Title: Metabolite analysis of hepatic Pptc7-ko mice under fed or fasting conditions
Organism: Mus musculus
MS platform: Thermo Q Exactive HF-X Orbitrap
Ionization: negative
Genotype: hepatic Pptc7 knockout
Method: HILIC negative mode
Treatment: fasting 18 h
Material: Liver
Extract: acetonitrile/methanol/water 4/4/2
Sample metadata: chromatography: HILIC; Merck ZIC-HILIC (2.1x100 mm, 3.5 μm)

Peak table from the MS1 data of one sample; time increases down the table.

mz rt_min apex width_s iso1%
384.152 2.10 2.4e6 14 -
407.280 2.11 1.7e6 16 31
291.021 2.12 1.7e6 12 -
471.311 2.12 9.6e5 8 -
503.268 2.12 9.4e5 8 -
213.043 2.13 1.4e6 13 -
71.049 2.13 1.0e6 20 -
501.253 2.13 6.5e5 6 -
154.876 2.14 8.7e5 24 -
232.694 2.15 1.1e6 7 -
857.519 2.16 1.4e6 16 43
528.264 2.16 1.1e6 25 -
834.528 2.16 1.1e6 30 -
363.218 2.16 9.3e5 11 -
128.017 2.16 8.1e5 17 -
571.289 2.16 6.5e5 23 -
600.324 2.16 6.1e5 14 -
361.202 2.17 6.1e6 11 22
226.144 2.17 1.4e6 13 -
134.894 2.17 9.1e5 9 -
883.534 2.17 6.8e5 18 -
228.160 2.17 2.0e6 13 16
194.905 2.17 7.2e5 9 -
359.186 2.17 6.7e5 9 -
208.934 2.18 2.0e6 28 -
129.018 2.19 3.6e6 17 -
117.928 2.19 2.4e6 26 -
393.265 2.19 8.8e5 8 -
96.008 2.19 6.4e5 34 -
222.026 2.20 2.7e6 12 -
85.003 2.20 2.3e6 10 -
162.981 2.20 2.2e6 324 -
139.006 2.20 1.1e6 7 -
281.089 2.20 9.5e5 8 -
208.072 2.20 8.7e5 17 -
201.132 2.20 8.3e5 8 -
119.994 2.20 8.2e5 8 -
198.113 2.20 8.1e5 8 -
118.926 2.20 7.4e5 14 -
242.139 2.20 7.3e5 15 -
